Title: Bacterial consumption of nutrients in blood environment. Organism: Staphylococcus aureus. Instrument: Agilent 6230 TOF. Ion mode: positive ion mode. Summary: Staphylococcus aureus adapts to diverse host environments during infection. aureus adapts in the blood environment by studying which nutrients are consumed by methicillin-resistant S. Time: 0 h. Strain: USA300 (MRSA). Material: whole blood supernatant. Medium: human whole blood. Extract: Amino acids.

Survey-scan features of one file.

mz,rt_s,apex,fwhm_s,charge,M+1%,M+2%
158.093,326,7.2e4,7,-,-,-
177.130,326,6.8e4,6,-,-,-
475.237,326,6.2e4,4,-,-,-
473.280,326,6.1e4,5,1,33,-
55.054,326,6.1e4,7,-,-,-
790.419,326,5.6e4,6,-,-,-
497.212,326,5.4e4,9,-,-,-
332.216,326,5.1e4,5,-,-,-
114.066,327,1.3e6,7,1,6,-
342.224,327,3.3e5,4,1,20,-
439.294,327,2.0e5,6,1,25,-
385.248,327,1.9e5,6,1,23,-
104.070,327,1.4e5,7,-,-,-
433.247,327,1.3e5,6,1,24,-
172.111,327,1.1e5,6,-,-,-
219.136,327,1.1e5,7,-,-,-
489.274,327,8.7e4,5,-,-,-
155.093,327,8.3e4,7,-,-,-
530.301,327,7.8e4,6,-,-,-
455.230,327,6.9e4,6,-,-,-
758.412,327,6.7e4,6,1,46,-
401.257,327,5.1e4,4,-,-,-
227.128,328,7.2e5,6,1,11,-
90.054,328,4.8e5,7,1,4,-
911.464,328,4.7e5,5,1,53,16
407.230,328,3.7e5,5,1,21,-
449.274,328,2.8e5,5,1,25,-
780.393,328,1.9e5,5,1,44,-
131.083,328,1.8e5,6,-,-,-
580.314,328,1.5e5,5,1,36,-
350.208,328,1.4e5,4,1,22,-
245.139,328,1.1e5,5,-,-,-
461.271,328,8.9e4,4,-,-,-
483.230,328,8.6e4,4,-,-,-
421.243,328,7.1e4,5,-,-,-
246.163,328,7.0e4,5,-,-,-
812.398,328,6.9e4,4,1,51,-
584.279,328,6.6e4,6,-,-,-
498.308,328,6.3e4,4,-,-,-
552.284,329,1.5e5,5,1,31,-
218.143,329,5.4e4,4,-,-,-
463.272,329,5.0e4,5,-,-,-
136.049,330,1.1e6,5,1,6,-
249.110,330,6.6e5,4,1,10,-
177.077,330,4.9e5,5,-,-,-
130.097,330,3.4e5,7,-,-,-
243.159,330,2.1e5,5,1,14,-
154.059,330,5.2e4,5,-,-,-
187.158,331,8.2e5,5,1,11,-
101.072,331,1.6e5,7,-,-,-
152.023,331,1.2e5,5,-,-,-
151.125,331,8.1e4,8,-,-,-
165.139,331,7.4e4,5,-,-,-
74.097,332,1.0e7,6,1,5,-
115.123,332,5.6e5,6,1,8,-
132.138,332,2.4e5,5,1,10,-
150.129,332,2.1e5,5,-,-,-
218.081,332,5.7e4,6,-,-,-
102.127,334,2.3e5,34,1,8,-
178.126,334,1.7e5,15,-,-,-
122.092,336,8.7e5,5,1,8,-
163.087,340,3.1e5,214,1,10,-
566.892,341,5.2e4,89,1,12,-
546.356,342,1.4e5,15,1,31,7
146.070,343,2.0e5,215,-,-,-
294.943,343,1.0e5,96,-,-,-
199.993,343,7.7e4,125,-,-,-
498.905,343,6.6e4,91,-,-,-
544.340,347,1.1e5,15,1,29,-
362.930,347,1.0e5,94,-,-,-
430.918,347,7.9e4,92,-,-,-
542.325,354,2.3e5,14,1,29,-
610.312,354,6.7e4,14,1,30,-
104.107,356,4.5e6,53,-,-,-
226.954,356,2.2e5,102,-,-,-
586.312,357,1.3e5,15,1,29,7
518.325,358,4.6e5,15,1,27,-
546.356,365,1.4e5,13,1,31,7
158.965,366,1.4e5,141,1,3,-
544.340,371,1.3e5,13,1,28,-
116.071,376,8.5e4,20,-,-,-
610.312,378,9.2e4,13,1,31,-
105.107,379,3.9e5,55,-,-,-
542.325,379,3.3e5,12,1,29,-
518.326,382,6.3e5,13,1,27,8
586.312,383,1.7e5,14,1,29,7
654.299,383,5.5e4,14,1,33,-
701.496,403,7.1e5,16,1,41,9
383.151,403,1.5e5,97,1,23,-
132.004,404,2.8e5,187,-,-,-
173.032,404,1.9e5,185,-,-,-
190.048,404,1.9e5,184,-,-,-
90.977,406,4.0e5,185,-,-,-
173.074,407,6.7e4,37,-,-,-
149.020,412,1.1e5,191,-,-,-
204.126,413,7.6e4,51,1,12,-
701.496,427,7.0e5,14,1,41,10
769.482,427,6.5e4,15,1,43,-
717.469,428,1.2e5,13,1,43,19
116.071,432,1.6e5,15,-,-,-
